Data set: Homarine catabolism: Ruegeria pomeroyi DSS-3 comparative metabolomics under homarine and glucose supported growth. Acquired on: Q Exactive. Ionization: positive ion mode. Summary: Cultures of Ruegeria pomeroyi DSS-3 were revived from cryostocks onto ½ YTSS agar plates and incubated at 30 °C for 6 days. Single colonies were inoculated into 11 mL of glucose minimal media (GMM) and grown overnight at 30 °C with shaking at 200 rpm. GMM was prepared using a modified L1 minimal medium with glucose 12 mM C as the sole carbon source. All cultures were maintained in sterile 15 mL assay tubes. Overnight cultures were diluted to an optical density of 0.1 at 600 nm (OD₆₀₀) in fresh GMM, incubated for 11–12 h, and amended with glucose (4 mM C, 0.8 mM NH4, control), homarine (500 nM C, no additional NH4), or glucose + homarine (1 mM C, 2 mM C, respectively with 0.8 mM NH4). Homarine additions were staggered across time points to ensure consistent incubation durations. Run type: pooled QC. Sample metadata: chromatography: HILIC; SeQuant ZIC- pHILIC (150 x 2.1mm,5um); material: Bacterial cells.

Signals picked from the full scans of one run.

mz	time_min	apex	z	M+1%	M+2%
284.9670	14.64	2.5e4	-	-	-
140.0212	14.66	5.4e4	-	-	-
166.1390	14.67	3.8e4	-	-	-
193.1337	14.67	1.6e4	-	-	-
284.0037	14.69	3.7e4	-	-	-
222.9111	14.69	3.1e4	-	-	-
151.0867	14.69	1.7e4	-	-	-
299.9811	14.71	3.7e4	-	-	-
266.0057	14.71	3.5e4	-	-	-
93.0453	14.71	2.3e4	-	-	-
193.1589	14.72	2.1e4	-	-	-
328.9779	14.72	1.8e4	-	-	-
223.9451	14.74	8.4e4	1	12	-
298.9471	14.76	4.4e4	-	-	-
281.9357	14.76	3.6e4	-	-	-
94.5472	14.76	3.0e4	-	-	-
149.1034	14.76	1.9e4	-	-	-
149.0598	14.76	1.7e4	-	-	-
282.9697	14.77	7.8e4	-	-	-
114.5587	14.77	6.4e4	-	-	-
134.0935	14.77	2.5e4	-	-	-
141.0738	14.77	1.9e4	-	-	-
297.0569	14.79	5.7e4	-	-	-
180.8945	14.79	1.7e4	-	-	-
166.1356	14.81	1.1e5	-	-	-
105.0452	14.81	2.9e4	-	-	-
171.1380	14.82	2.3e4	-	-	-
240.9569	14.84	3.3e4	-	-	-
239.9229	14.84	2.2e4	-	-	-
105.0428	14.85	6.0e4	-	-	-
95.0496	14.85	2.7e4	-	-	-
225.9424	14.89	1.8e4	-	-	-
234.0771	14.90	2.6e4	-	-	-
300.9433	14.90	1.8e4	-	-	-
360.1803	14.92	1.7e4	-	-	-
94.5457	14.93	3.5e4	-	-	-
150.1126	14.93	3.2e4	-	-	-
146.0931	14.93	2.2e4	-	-	-
200.0880	14.93	1.8e4	-	-	-
141.1135	14.97	1.6e5	-	-	-
87.0923	14.97	1.1e5	-	-	-
156.9908	14.97	8.9e4	-	-	-
228.0689	14.97	8.1e4	-	-	-
117.0662	14.97	6.8e4	-	-	-
99.0558	14.97	6.6e4	-	-	-
69.0455	14.97	6.3e4	-	-	-
102.0667	14.97	6.2e4	-	-	-
87.0559	14.97	5.4e4	-	-	-
89.0352	14.97	4.3e4	-	-	-
115.0870	14.97	4.1e4	-	-	-
111.0921	14.97	3.7e4	-	-	-
113.0462	14.97	2.9e4	-	-	-
245.0957	14.97	2.5e4	-	-	-
131.0817	14.97	2.4e4	-	-	-
133.0611	14.97	2.2e4	-	-	-
152.0819	14.97	2.2e4	-	-	-
99.0922	14.97	2.1e4	-	-	-
117.1026	14.97	2.0e4	-	-	-
98.0605	14.97	1.9e4	-	-	-
241.9431	14.97	1.8e4	-	-	-
139.0866	14.97	1.7e4	-	-	-
111.0669	14.98	1.7e4	-	-	-
142.1227	15.06	1.9e4	-	-	-
88.0763	15.09	1.1e5	-	-	-
95.0496	15.09	3.4e4	-	-	-
125.1075	15.16	1.9e4	-	-	-
367.0941	15.19	4.3e4	-	-	-
95.0496	15.19	2.7e4	-	-	-
82.5377	15.22	1.7e4	-	-	-
131.1181	15.24	2.4e4	-	-	-
218.9842	15.24	1.9e4	-	-	-
128.0708	15.29	1.7e4	-	-	-
127.0617	15.29	1.7e4	-	-	-
105.0744	15.35	2.5e4	-	-	-
130.9667	15.35	1.9e4	-	-	-
128.1072	15.38	1.9e4	-	-	-
108.0576	15.38	1.9e4	-	-	-
136.9464	15.38	1.7e4	-	-	-
239.9226	15.38	1.7e4	-	-	-
94.5464	15.40	3.3e4	-	-	-
336.3261	15.41	1.7e4	-	-	-
156.9907	15.44	1.2e5	-	-	-
97.0765	15.44	1.1e5	-	-	-
73.0767	15.44	8.7e4	-	-	-
113.0713	15.44	8.5e4	-	-	-
117.0662	15.44	8.1e4	-	-	-
103.0870	15.44	7.6e4	-	-	-
91.0508	15.44	7.6e4	-	-	-
69.0455	15.44	7.1e4	-	-	-
179.0353	15.44	6.7e4	-	-	-
111.0921	15.44	6.5e4	-	-	-
102.0666	15.44	6.4e4	-	-	-
140.0819	15.44	5.5e4	-	-	-
89.0715	15.44	5.0e4	-	-	-
124.0871	15.44	4.6e4	-	-	-
117.1026	15.44	3.9e4	-	-	-
100.0510	15.44	3.5e4	-	-	-
127.0504	15.44	3.2e4	-	-	-
145.0973	15.44	3.0e4	-	-	-
128.0820	15.44	2.9e4	-	-	-
129.1024	15.44	2.8e4	-	-	-
147.0765	15.44	2.4e4	-	-	-
154.0975	15.44	2.4e4	-	-	-
270.1481	15.44	2.2e4	-	-	-
133.0609	15.44	2.1e4	-	-	-
141.0739	15.44	2.1e4	-	-	-
155.0815	15.44	2.0e4	-	-	-
98.0605	15.44	1.8e4	-	-	-
174.1126	15.44	1.7e4	-	-	-
102.0554	15.44	1.7e4	-	-	-
95.0496	15.47	2.6e4	-	-	-
203.0067	15.54	5.9e4	-	-	-
94.5459	15.54	4.4e4	-	-	-
201.9727	15.55	2.0e4	-	-	-
98.0606	15.60	1.7e4	-	-	-
244.0326	15.62	1.7e4	-	-	-
95.0496	15.68	3.7e4	-	-	-
164.0336	15.68	1.9e4	-	-	-
245.9686	15.70	2.5e4	-	-	-
143.0485	15.71	1.1e5	-	-	-
141.0005	15.74	6.6e4	-	-	-
136.9464	15.74	2.3e4	-	-	-
750.2934	15.76	2.0e4	-	-	-
221.9869	15.79	2.1e4	-	-	-
108.0577	15.79	1.8e4	-	-	-
104.1074	15.84	1.2e5	-	-	-
107.0608	15.89	1.8e4	-	-	-
94.5474	15.90	3.4e4	-	-	-
94.5459	15.97	4.8e4	-	-	-
260.9123	15.98	1.7e4	-	-	-
91.0297	16.06	4.0e4	-	-	-
260.9974	16.14	1.8e4	-	-	-
192.1749	16.14	1.7e4	-	-	-
247.9604	16.16	1.8e4	-	-	-
95.0496	16.17	3.6e4	-	-	-
352.2595	16.19	3.1e4	-	-	-
117.1138	16.20	3.7e4	-	-	-
221.0711	16.20	1.7e4	-	-	-
95.0497	16.24	3.4e4	-	-	-
242.9993	16.27	1.7e4	-	-	-
244.0329	16.30	1.8e4	-	-	-
144.9275	16.33	3.9e4	-	-	-
95.0690	16.36	5.0e4	-	-	-
188.1282	16.38	1.8e4	-	-	-
73.5325	16.39	1.7e4	-	-	-
218.9748	16.42	1.8e4	-	-	-
92.0712	16.42	1.7e4	-	-	-
95.0496	16.47	3.2e4	-	-	-
260.9123	16.47	1.8e4	-	-	-
300.9765	16.49	3.1e4	-	-	-
101.0256	16.49	1.8e4	-	-	-
60.0674	16.50	5.0e4	-	-	-
61.0616	16.53	2.7e4	-	-	-
345.9160	16.53	1.8e4	-	-	-
164.0336	16.60	1.6e4	-	-	-
188.9416	16.63	2.0e4	-	-	-
208.0395	16.65	1.7e4	-	-	-
60.0674	16.66	5.5e4	-	-	-
259.0083	16.68	4.0e4	-	-	-
232.9839	16.68	1.8e4	-	-	-
857.2688	16.72	3.6e4	-	-	-
226.9366	16.72	2.3e4	-	-	-
244.9346	16.75	2.4e4	-	-	-
234.1853	16.77	1.8e4	-	-	-
143.0485	16.79	1.1e5	-	-	-
76.0764	16.80	4.9e4	-	-	-
140.0213	16.82	7.2e4	-	-	-
122.5474	16.82	5.3e4	-	-	-
260.9123	16.82	1.9e4	-	-	-
240.9567	16.82	1.8e4	-	-	-
271.0081	16.82	1.8e4	-	-	-
94.5458	16.83	4.2e4	-	-	-
346.9500	16.83	1.9e4	-	-	-
167.1067	16.83	1.8e4	-	-	-
150.1027	16.87	1.8e4	-	-	-
130.9667	16.87	1.8e4	-	-	-
218.1499	16.88	5.5e4	-	-	-
223.9544	16.88	2.6e4	-	-	-
154.0444	16.88	2.1e4	-	-	-
78.9564	16.91	2.1e4	-	-	-
228.2322	16.91	2.0e4	-	-	-
232.9838	16.93	1.7e4	-	-	-
85.0767	16.94	1.2e5	-	-	-
103.0871	16.94	7.5e4	-	-	-
112.0622	16.94	7.5e4	-	-	-
119.0827	16.94	4.0e4	-	-	-
96.0562	16.94	3.8e4	-	-	-
86.0971	16.94	2.8e4	-	-	-
304.2481	16.94	1.7e4	-	-	-
219.9893	16.96	6.1e4	-	-	-
96.0449	16.96	4.4e4	-	-	-
267.9765	16.96	3.4e4	-	-	-
654.2248	16.96	3.0e4	-	-	-
221.0710	16.96	2.0e4	-	-	-
107.0608	16.96	1.8e4	-	-	-
317.0782	16.96	1.7e4	-	-	-
70.0659	16.98	6.8e4	-	-	-
62.9825	16.98	6.2e4	-	-	-
120.0559	16.98	2.4e4	-	-	-
127.0616	16.98	2.3e4	-	-	-
95.0496	16.99	4.0e4	-	-	-
318.1121	16.99	3.7e4	1	24	-
224.0998	16.99	1.7e4	-	-	-
139.0503	16.99	1.6e4	-	-	-
138.0914	17.01	7.9e4	-	-	-
165.0639	17.02	3.4e4	-	-	-
163.0329	17.04	1.3e5	-	-	-
164.1364	17.04	2.1e4	-	-	-
245.0955	17.04	1.9e4	-	-	-
62.0494	17.04	1.8e4	-	-	-
140.0670	17.04	1.7e4	-	-	-
100.0762	17.05	1.3e5	-	-	-
98.0605	17.05	2.2e4	-	-	-
150.1027	17.05	1.8e4	-	-	-
187.9448	17.07	1.8e4	-	-	-
85.0403	17.07	1.8e4	-	-	-
128.9537	17.08	1.4e5	-	-	-
253.9651	17.08	4.2e4	-	-	-
212.0742	17.08	3.4e4	-	-	-
260.0095	17.08	1.8e4	-	-	-
238.9882	17.10	3.0e4	-	-	-
101.1078	17.13	3.0e4	-	-	-
359.1385	17.13	1.7e4	-	-	-
220.9902	17.15	2.1e4	-	-	-
299.9427	17.15	2.0e4	-	-	-
95.0496	17.16	4.5e4	-	-	-
223.0209	17.16	2.7e4	-	-	-
111.0687	17.18	6.4e4	-	-	-
124.0041	17.18	4.3e4	-	-	-
136.9499	17.18	2.1e4	-	-	-
95.0497	17.21	4.2e4	-	-	-
437.9966	17.21	2.1e4	-	-	-
233.9805	17.21	1.8e4	-	-	-
218.9842	17.21	1.7e4	-	-	-
133.0973	17.23	3.4e4	-	-	-
260.9122	17.23	2.1e4	-	-	-
240.9568	17.23	1.9e4	-	-	-
144.1020	17.23	1.8e4	-	-	-
256.2272	17.23	1.7e4	-	-	-
116.0709	17.24	3.8e4	-	-	-
186.9441	17.26	1.0e5	-	-	-
220.9197	17.26	3.1e4	-	-	-
149.0598	17.26	1.9e4	-	-	-
152.0918	17.26	1.7e4	-	-	-
137.0711	17.31	1.7e4	-	-	-
121.9733	17.35	2.1e4	-	-	-
94.5460	17.37	3.7e4	-	-	-
303.9590	17.37	2.0e4	-	-	-
202.9177	17.40	2.3e4	-	-	-
171.1016	17.40	1.6e4	-	-	-
140.0045	17.43	2.1e4	-	-	-
73.5325	17.43	1.8e4	-	-	-
120.9725	17.46	1.1e5	-	-	-
227.0181	17.48	3.6e4	-	-	-
434.9300	17.48	1.7e4	-	-	-
289.9583	17.51	2.6e4	-	-	-
102.0343	17.53	4.4e4	-	-	-
94.5460	17.53	4.0e4	-	-	-
226.1591	17.53	1.9e4	-	-	-
95.0496	17.54	3.7e4	-	-	-
156.0769	17.57	5.1e4	-	-	-
222.9527	17.57	1.8e4	-	-	-
82.5377	17.59	2.0e4	-	-	-
492.3236	17.60	2.1e4	-	-	-
202.9219	17.62	3.2e4	-	-	-
173.9925	17.62	2.4e4	-	-	-
115.0870	17.65	2.1e4	-	-	-
94.5472	17.70	2.3e4	-	-	-
187.9782	17.73	1.8e4	-	-	-
183.1606	17.76	1.8e4	-	-	-
221.0175	17.79	1.8e4	-	-	-
61.0422	17.82	2.6e4	-	-	-
124.0759	17.82	2.2e4	-	-	-
113.0713	17.84	4.8e4	-	-	-
247.9604	17.86	1.8e4	-	-	-
72.0451	17.86	1.7e4	-	-	-
161.9989	17.89	4.0e4	-	-	-
62.9825	17.90	6.3e4	-	-	-
105.0428	17.90	5.4e4	-	-	-
60.0673	17.90	4.9e4	-	-	-
148.1120	17.90	1.7e4	-	-	-
237.0011	17.92	5.0e4	-	-	-
112.0622	17.92	4.9e4	-	-	-
244.0331	17.92	1.9e4	-	-	-
390.9396	17.92	1.9e4	-	-	-
167.1068	17.92	1.7e4	-	-	-
86.0971	17.92	1.7e4	-	-	-
278.9950	17.93	2.9e4	-	-	-
203.9558	17.97	5.0e4	-	-	-
236.9535	17.97	3.3e4	-	-	-
120.0908	17.97	2.1e4	-	-	-
66.0346	17.97	2.0e4	-	-	-
187.9449	17.97	1.7e4	-	-	-
179.0105	17.98	2.7e4	-	-	-
61.0679	17.98	2.0e4	-	-	-
208.0395	17.98	1.7e4	-	-	-
239.9848	18.00	3.1e4	-	-	-
274.9859	18.00	1.7e4	-	-	-
150.0914	18.01	2.0e4	-	-	-
130.9667	18.01	1.8e4	-	-	-
95.0497	18.04	4.0e4	-	-	-
269.1252	18.08	9.1e4	-	-	-
143.0485	18.09	1.2e5	-	-	-
85.0403	18.12	1.7e4	-	-	-
345.9159	18.20	1.7e4	-	-	-
283.9539	18.20	1.6e4	-	-	-
95.0496	18.22	4.2e4	-	-	-
61.0422	18.26	2.4e4	-	-	-
156.9828	18.26	1.7e4	-	-	-
304.2480	18.31	1.9e4	-	-	-
94.5469	18.33	3.9e4	-	-	-
441.9018	18.38	1.8e4	-	-	-
96.9578	18.39	4.5e4	-	-	-
82.5377	18.39	1.9e4	-	-	-
94.5456	18.42	3.6e4	-	-	-
95.0496	18.49	4.5e4	-	-	-
164.0336	18.50	1.9e4	-	-	-
77.0426	18.55	8.1e4	-	-	-
151.0967	18.55	2.3e4	-	-	-
150.1026	18.55	1.9e4	-	-	-
95.0496	18.61	5.5e4	-	-	-
174.1126	18.64	1.7e4	-	-	-
94.5458	18.67	4.0e4	-	-	-
95.0497	18.71	5.2e4	-	-	-
188.1283	18.71	1.7e4	-	-	-
141.1135	18.72	8.1e4	-	-	-
87.0923	18.72	4.1e4	-	-	-
89.0352	18.72	2.5e4	-	-	-
77.0426	18.74	9.9e4	-	-	-
94.5474	18.80	2.9e4	-	-	-
131.1180	18.86	1.8e4	-	-	-
304.9915	18.89	2.8e4	-	-	-
165.0639	18.91	3.3e4	-	-	-
61.0422	18.91	3.3e4	-	-	-
82.0144	18.99	1.4e5	-	-	-
95.0496	19.02	5.0e4	-	-	-
179.0353	19.05	2.0e4	-	-	-
199.1694	19.07	2.0e4	-	-	-
195.1225	19.08	1.8e4	-	-	-
137.0823	19.10	1.7e4	-	-	-
271.0080	19.12	1.6e4	-	-	-
95.0496	19.13	4.6e4	-	-	-
119.0833	19.15	1.7e4	-	-	-
94.5458	19.16	5.2e4	-	-	-
391.9605	19.16	2.1e4	-	-	-
82.5377	19.18	2.0e4	-	-	-
72.0451	19.18	1.7e4	-	-	-
60.0674	19.19	5.3e4	-	-	-
341.9421	19.22	2.2e4	-	-	-
167.0470	19.26	5.2e4	-	-	-
95.0496	19.27	4.5e4	-	-	-
103.0870	19.29	4.6e4	-	-	-
149.0822	19.32	1.9e4	-	-	-
245.0248	19.35	2.1e4	-	-	-
101.0714	19.37	1.6e5	-	-	-
167.1067	19.37	2.1e4	-	-	-
165.0638	19.38	3.2e4	-	-	-
178.0580	19.41	2.4e4	-	-	-
164.0336	19.41	1.7e4	-	-	-
85.0766	19.43	5.3e4	-	-	-
174.1126	19.43	1.8e4	-	-	-
147.1128	19.46	9.2e4	-	-	-
130.0864	19.48	6.2e4	-	-	-
84.0814	19.48	1.8e4	-	-	-
126.1027	19.49	1.7e4	-	-	-
75.0560	19.52	1.5e5	-	-	-
94.5459	19.52	4.1e4	-	-	-
128.1072	19.52	2.1e4	-	-	-
195.0653	19.56	1.9e4	-	-	-
140.0213	19.60	7.1e4	-	-	-
73.5325	19.63	1.7e4	-	-	-
148.1120	19.68	1.7e4	-	-	-
140.1070	19.71	2.0e4	-	-	-
60.0674	19.76	4.5e4	-	-	-
60.0672	19.85	4.7e4	-	-	-
141.1135	19.89	6.8e4	-	-	-
94.5472	19.89	2.3e4	-	-	-
143.0485	19.90	1.3e5	-	-	-
94.5459	19.92	3.8e4	-	-	-
100.0762	19.93	1.2e5	-	-	-
136.9463	19.93	1.7e4	-	-	-
73.5325	20.00	1.8e4	-	-	-
286.2488	20.01	3.5e4	-	-	-
144.1384	20.03	2.2e4	-	-	-
85.0403	20.04	1.7e4	-	-	-
492.3235	20.06	2.1e4	-	-	-
114.0553	20.06	1.7e4	-	-	-
149.0598	20.09	1.9e4	-	-	-
140.0213	20.11	6.6e4	-	-	-
169.1224	20.11	1.7e4	-	-	-
75.0560	20.12	1.5e5	-	-	-
137.1155	20.12	1.9e4	-	-	-
154.0976	20.12	1.6e4	-	-	-
94.5459	20.14	4.0e4	-	-	-
95.0497	20.15	6.1e4	-	-	-
289.9583	20.17	1.9e4	-	-	-
132.1021	20.17	1.8e4	-	-	-
171.1380	20.18	1.7e4	-	-	-
94.5472	20.20	2.4e4	-	-	-
140.0165	20.20	1.8e4	-	-	-
